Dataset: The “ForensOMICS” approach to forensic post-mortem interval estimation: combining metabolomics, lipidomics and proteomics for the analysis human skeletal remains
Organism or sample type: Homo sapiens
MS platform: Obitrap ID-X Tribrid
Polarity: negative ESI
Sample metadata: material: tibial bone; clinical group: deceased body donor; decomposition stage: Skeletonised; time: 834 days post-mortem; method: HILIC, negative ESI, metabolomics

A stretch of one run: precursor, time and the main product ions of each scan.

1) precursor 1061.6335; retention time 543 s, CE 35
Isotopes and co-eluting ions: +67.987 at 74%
108.1181(434)
112.9850(392)
115.9069(378)
149.0831(457)
152.9161(439)
152.9235(546)
206.0046(550)
306.1659(747)
311.8874(566)
786.5624(763)
1015.8171(999)
1052.3401(672)

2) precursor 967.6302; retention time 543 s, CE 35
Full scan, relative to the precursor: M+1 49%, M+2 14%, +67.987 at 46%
112.9848(999)
123.0665(156)
126.0704(117)
128.9776(122)
180.9713(154)
198.9438(165)
205.9169(140)
212.8437(155)
249.7358(162)
350.1605(187)
372.8969(175)
771.6340(732)

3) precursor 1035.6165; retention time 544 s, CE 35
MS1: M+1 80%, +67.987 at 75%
105.9289(424)
112.9850(999)
113.9418(502)
121.0063(457)
123.1149(611)
135.8624(591)
140.8924(583)
148.0179(555)
168.1617(632)
219.2191(670)
246.2675(670)
373.8548(729)
492.4390(739)
653.3565(781)
968.3562(819)
984.0027(842)

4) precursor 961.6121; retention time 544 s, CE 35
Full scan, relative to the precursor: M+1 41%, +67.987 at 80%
101.1031(129)
146.9602(226)
156.0228(202)
174.9550(999)
201.9292(213)
209.2538(220)
256.0927(232)
263.3159(231)
267.1070(287)
314.8338(271)
382.2750(283)
510.3083(263)
533.0665(304)
549.4031(309)
588.4167(263)
649.9169(259)
806.9882(275)
897.7771(279)

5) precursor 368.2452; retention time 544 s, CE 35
61.0876(186)
76.0869(197)
105.8476(188)
141.8127(204)
154.8465(210)
156.9977(277)
224.0760(732)
259.7102(192)
296.0960(622)
324.0912(999)

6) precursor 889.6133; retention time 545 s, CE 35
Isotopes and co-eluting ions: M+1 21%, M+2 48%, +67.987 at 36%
92.0672(352)
96.0076(376)
102.9560(814)
158.9093(560)
161.0936(600)
173.7897(680)
225.8939(668)
323.2024(689)
344.7158(999)
376.8217(678)
661.1314(985)
686.9851(729)

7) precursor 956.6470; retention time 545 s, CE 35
96.0163(501)
99.9605(491)
102.9922(483)
116.1291(580)
159.1697(704)
174.1141(750)
213.7875(746)
483.5562(794)
911.6450(999)

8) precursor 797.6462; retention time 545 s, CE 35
98.8846(193)
106.8863(172)
115.9199(218)
117.8382(183)
132.0406(176)
134.9305(181)
158.9747(618)
551.1076(299)
611.4167(298)
619.4029(999)
751.5009(861)

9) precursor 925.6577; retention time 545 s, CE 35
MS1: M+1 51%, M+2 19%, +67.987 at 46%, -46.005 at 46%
100.0350(91)
105.0125(88)
106.8780(94)
112.9849(999)
118.0082(100)
118.9624(104)
123.1272(101)
180.9860(137)
223.1619(132)
294.7101(124)
297.8770(127)
324.9442(135)
337.1068(163)
345.4250(140)
414.8421(148)
716.1333(162)
797.6509(867)
798.6813(155)

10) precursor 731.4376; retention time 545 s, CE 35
87.0111(34)
118.0510(108)
122.9217(40)
123.0671(53)
130.0509(91)
173.1580(36)
223.0822(38)
316.1115(40)
374.2919(121)
375.2382(66)
375.2949(148)
413.1790(40)
422.1888(43)
462.2880(203)
463.2898(404)
504.0792(40)
552.3392(135)
553.3406(477)
594.3818(76)
595.3871(399)
684.6174(51)
685.4378(685)
685.6206(999)
686.0093(41)

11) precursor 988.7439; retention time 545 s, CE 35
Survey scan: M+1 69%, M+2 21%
100.8727(44)
102.9661(56)
151.9924(61)
174.9549(170)
179.8033(67)
202.0426(67)
212.0986(77)
241.1867(75)
252.1950(75)
281.1824(92)
375.4622(89)
410.0473(80)
512.0040(96)
586.5289(88)
684.2837(98)
746.5216(757)
853.3251(97)
887.5499(118)
924.6546(88)
942.7846(370)
988.7438(999)

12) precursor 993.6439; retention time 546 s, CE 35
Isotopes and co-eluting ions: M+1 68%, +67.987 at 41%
112.9849(999)
123.0057(220)
124.0536(209)
136.0794(215)
195.8066(273)
289.8179(327)
451.1169(324)
520.3893(312)
743.7336(401)
797.6506(752)

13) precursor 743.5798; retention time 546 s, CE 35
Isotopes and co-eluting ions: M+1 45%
98.1029(242)
98.8512(210)
134.0377(306)
135.8482(289)
140.0108(379)
165.2024(322)
172.0880(334)
337.1661(403)
366.7878(365)
381.6987(363)
697.3806(606)
697.6138(999)

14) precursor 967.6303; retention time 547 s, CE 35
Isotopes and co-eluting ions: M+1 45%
112.9848(830)
114.9152(579)
135.9417(577)
139.8580(538)
250.7959(740)
642.8035(999)
662.6837(947)
864.1061(861)

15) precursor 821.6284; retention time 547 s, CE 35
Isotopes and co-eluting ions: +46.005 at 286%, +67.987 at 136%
90.0744(109)
92.9905(120)
98.0617(157)
103.8616(190)
134.8301(215)
201.9270(264)
233.8409(313)
253.0956(251)
300.9768(214)
377.0611(236)
391.7092(279)
584.4197(246)
734.8843(255)
771.6341(999)

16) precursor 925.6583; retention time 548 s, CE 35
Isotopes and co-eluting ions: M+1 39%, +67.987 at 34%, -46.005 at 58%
95.1313(94)
96.0358(105)
101.0048(117)
104.1186(102)
112.9849(589)
186.8990(185)
234.9382(173)
338.2295(195)
352.1158(210)
448.3096(192)
549.1948(229)
600.2254(196)
734.8796(221)
797.6514(999)
800.2731(215)
833.8198(186)

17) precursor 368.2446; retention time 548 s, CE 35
224.0763(525)
266.0141(320)
296.0964(821)
324.0916(999)

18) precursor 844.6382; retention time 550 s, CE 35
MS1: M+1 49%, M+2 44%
98.0893(510)
100.9330(849)
113.8399(512)
115.9203(577)
119.1403(569)
120.1456(563)
132.9315(584)
136.0820(699)
142.9134(843)
155.0473(713)
158.9746(999)
183.1740(801)
189.7946(809)
192.8635(719)
286.2822(804)
296.0954(902)
496.0919(844)
799.5211(998)

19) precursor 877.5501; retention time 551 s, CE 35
100.9327(83)
115.9199(47)
123.0301(33)
151.8857(35)
158.9742(118)
167.1870(33)
235.2257(43)
275.0868(39)
308.0294(42)
419.8792(44)
484.9795(46)
603.0083(41)
616.2045(46)
627.5157(91)
699.5569(999)
741.6041(908)
749.7303(40)
831.6537(737)

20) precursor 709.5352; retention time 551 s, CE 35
112.9855(999)
210.1932(321)
300.3704(375)
303.2704(372)
345.2839(340)
569.9879(362)
571.9227(403)
602.3531(346)

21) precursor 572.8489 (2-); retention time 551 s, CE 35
109.1377(70)
111.9153(64)
127.7571(72)
162.2473(99)
164.9261(382)
173.4046(999)
174.9550(245)
184.6293(91)
189.7942(90)
194.4670(83)
206.0538(87)
217.1060(99)
232.9131(238)
242.9423(274)
300.9001(281)
306.6344(96)
368.8877(283)
425.5427(109)
457.6700(107)
526.3358(171)
746.6196(113)
939.2684(113)

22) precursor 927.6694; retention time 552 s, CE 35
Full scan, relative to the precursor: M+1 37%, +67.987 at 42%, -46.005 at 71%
103.9920(539)
104.9293(433)
112.9850(680)
113.1420(519)
123.0107(626)
213.8033(773)
263.2539(783)
527.8865(999)
858.9091(894)

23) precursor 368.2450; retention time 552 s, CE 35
69.9253(201)
77.8867(233)
114.9397(218)
202.9388(233)
224.0759(611)
235.8530(274)
276.9899(249)
278.0186(241)
296.0957(599)
324.0913(999)
327.0172(233)
353.6674(261)

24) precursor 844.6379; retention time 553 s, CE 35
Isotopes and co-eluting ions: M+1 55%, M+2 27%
94.9614(39)
111.9516(53)
115.9198(62)
123.0551(72)
152.0084(67)
165.2036(69)
168.0417(99)
262.2540(74)
283.8184(77)
338.1120(75)
386.9993(84)
413.0375(80)
623.5481(90)
713.7324(91)
730.7757(92)
785.6506(999)

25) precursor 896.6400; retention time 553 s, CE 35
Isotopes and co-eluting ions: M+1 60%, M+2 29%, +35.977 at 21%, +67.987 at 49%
106.9371(257)
112.9848(999)
169.7999(408)
187.9108(362)
200.9656(437)
227.8993(460)
324.6801(445)
506.9415(523)
663.0642(622)
850.5815(653)

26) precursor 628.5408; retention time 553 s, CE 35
78.9197(734)
80.0176(846)
88.8978(876)
105.0549(839)
123.1085(932)
138.8463(813)
147.1269(829)
155.0635(902)
190.8986(843)
230.1708(855)
357.1354(716)
439.1758(963)
442.3510(999)

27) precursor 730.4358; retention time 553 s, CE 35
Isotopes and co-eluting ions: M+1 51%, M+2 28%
89.0650(47)
100.9336(56)
123.0419(71)
158.9749(87)
160.0532(49)
184.0441(48)
222.2713(48)
462.2884(274)
463.2902(352)
552.3370(95)
553.3408(537)
555.3204(82)
594.3848(70)
595.3876(449)
652.0755(58)
685.4381(999)

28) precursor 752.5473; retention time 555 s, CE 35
100.9328(859)
112.9848(205)
115.9198(430)
157.9895(132)
158.9744(999)
199.8036(178)
242.8398(194)
259.1699(180)
415.1143(195)
431.4921(195)
665.9420(189)
706.4959(725)

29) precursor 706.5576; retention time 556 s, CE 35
89.9215(118)
112.9857(999)
123.0555(115)
163.9368(99)
255.0086(115)
273.1668(105)
304.9141(137)
306.0725(105)
373.4174(116)
408.6556(101)
426.3938(190)
502.4707(99)
612.0942(130)
653.7328(112)
660.5964(127)
668.6218(955)
670.6310(351)

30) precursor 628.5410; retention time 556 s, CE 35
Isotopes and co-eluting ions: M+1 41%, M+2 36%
123.1516(357)
248.8055(340)
288.9336(347)
628.5416(999)

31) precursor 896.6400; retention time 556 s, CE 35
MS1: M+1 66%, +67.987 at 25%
97.1311(292)
112.9849(980)
135.1350(420)
156.8538(458)
238.0964(661)
259.7149(482)
316.7153(585)
359.4392(567)
404.7872(735)
405.4288(499)
414.4294(576)
586.0248(659)
712.8367(647)
850.5714(999)
882.3361(618)

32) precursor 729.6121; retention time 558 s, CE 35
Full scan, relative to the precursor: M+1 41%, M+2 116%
84.0088(948)
113.9234(638)
261.0774(619)
498.7118(703)
533.6252(675)
644.6010(999)
675.3590(676)

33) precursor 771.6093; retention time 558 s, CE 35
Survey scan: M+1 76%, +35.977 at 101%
87.8627(120)
93.1216(101)
98.9525(112)
103.1168(124)
110.8839(157)
134.8404(144)
210.9581(183)
251.0151(240)
258.2511(219)
367.3567(249)
376.7833(250)
725.6070(999)
771.6080(264)

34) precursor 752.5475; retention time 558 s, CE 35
88.8791(49)
100.9329(762)
112.9849(103)
115.9200(551)
158.9744(999)
277.8855(82)
309.9592(81)
706.4978(282)

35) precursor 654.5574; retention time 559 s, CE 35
82.0106(669)
100.8848(666)
152.1719(722)
183.1928(712)
243.7307(680)
309.3161(999)
443.4512(819)

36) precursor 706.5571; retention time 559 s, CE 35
109.8610(84)
112.9857(999)
169.1281(113)
377.6785(99)
389.3476(95)
400.3439(351)
424.9023(92)
668.6219(951)
670.6287(215)

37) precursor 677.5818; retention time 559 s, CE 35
97.8804(887)
98.0807(864)
208.8602(839)
246.7911(954)
308.1190(891)
350.0273(999)
631.1418(972)

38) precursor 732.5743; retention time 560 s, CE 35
87.1118(93)
102.0951(104)
112.9847(158)
138.9788(126)
139.0060(142)
141.1429(114)
145.0997(143)
186.8079(138)
407.7707(164)
463.2845(238)
555.3348(239)
597.3804(328)
627.5183(999)
687.4269(243)
687.5765(839)

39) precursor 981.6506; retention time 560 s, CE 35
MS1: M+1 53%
98.0214(266)
112.9849(999)
123.1074(298)
144.8099(339)
178.8045(356)
381.2552(411)
478.3802(403)
935.6658(946)

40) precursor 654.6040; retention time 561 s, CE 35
123.0635(510)
192.1641(425)
194.8084(424)
390.3255(513)
635.6465(510)
654.6102(999)

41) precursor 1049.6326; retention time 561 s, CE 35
104.1275(488)
124.0189(635)
194.8182(641)
198.9262(744)
221.1129(757)
249.2173(999)
281.0286(854)
602.2824(809)
716.1931(876)

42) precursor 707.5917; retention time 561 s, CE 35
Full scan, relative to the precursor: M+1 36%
112.9855(600)
148.0053(408)
212.1502(453)
261.0139(379)
310.9783(379)
354.8819(455)
394.3192(462)
583.8080(395)
618.5183(579)
669.6229(999)

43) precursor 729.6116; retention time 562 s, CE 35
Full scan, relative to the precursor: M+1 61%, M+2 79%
85.9765(795)
109.9391(866)
152.9560(716)
192.1019(686)
196.1715(869)
286.9323(855)
460.7647(845)
508.6754(892)
613.6469(697)
683.6372(999)

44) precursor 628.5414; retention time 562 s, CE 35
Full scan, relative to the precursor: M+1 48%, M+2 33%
77.1102(804)
87.0349(779)
147.8812(887)
197.0714(835)
257.7761(858)
462.1714(999)
542.5811(984)

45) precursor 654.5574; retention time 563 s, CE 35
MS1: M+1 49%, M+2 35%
93.9199(311)
165.8974(333)
195.1134(337)
262.1922(350)
307.3633(291)
315.2266(302)
401.8853(323)
414.3330(352)
437.3430(328)
654.5583(999)

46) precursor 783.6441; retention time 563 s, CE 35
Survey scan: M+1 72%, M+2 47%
101.8638(60)
104.9407(50)
176.9761(72)
374.2902(214)
433.1302(88)
457.9501(113)
698.6270(999)

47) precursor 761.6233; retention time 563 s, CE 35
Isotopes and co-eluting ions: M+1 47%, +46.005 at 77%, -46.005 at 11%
92.9933(467)
95.0495(403)
109.8856(618)
112.0078(578)
123.1529(665)
142.0894(670)
147.9811(856)
158.8707(744)
217.1463(805)
247.0612(905)
347.3013(858)
429.8588(867)
486.3364(889)
556.8385(897)
557.9284(902)
563.5365(999)

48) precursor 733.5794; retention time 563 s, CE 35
91.0097(90)
98.9342(85)
112.9849(353)
166.0197(121)
179.8692(128)
247.0927(161)
287.9955(160)
296.3506(164)
303.0970(147)
369.6854(173)
406.3203(161)
555.3365(217)
597.3851(164)
627.5173(999)
687.4297(268)
687.5738(809)
701.9632(195)
717.9783(198)
719.5186(164)

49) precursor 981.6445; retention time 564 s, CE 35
112.9848(616)
113.1182(303)
161.9566(427)
255.0849(503)
261.2724(449)
262.8306(446)
343.8597(470)
455.3689(479)
501.5052(474)
545.2360(471)
935.6656(999)

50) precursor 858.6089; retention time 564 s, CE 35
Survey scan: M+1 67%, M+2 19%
91.0362(38)
100.9329(572)
115.9200(334)
158.9744(999)
178.9425(54)
197.8953(45)
259.2726(49)
266.1196(61)
271.7751(49)
272.3216(64)
357.1169(66)
794.5577(401)
798.6581(102)
812.6573(185)
817.2631(59)
855.2914(64)

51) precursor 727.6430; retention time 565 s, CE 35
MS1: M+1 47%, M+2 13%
112.9854(859)
216.0661(719)
286.7158(794)
496.4843(837)
625.8830(955)
681.6258(999)
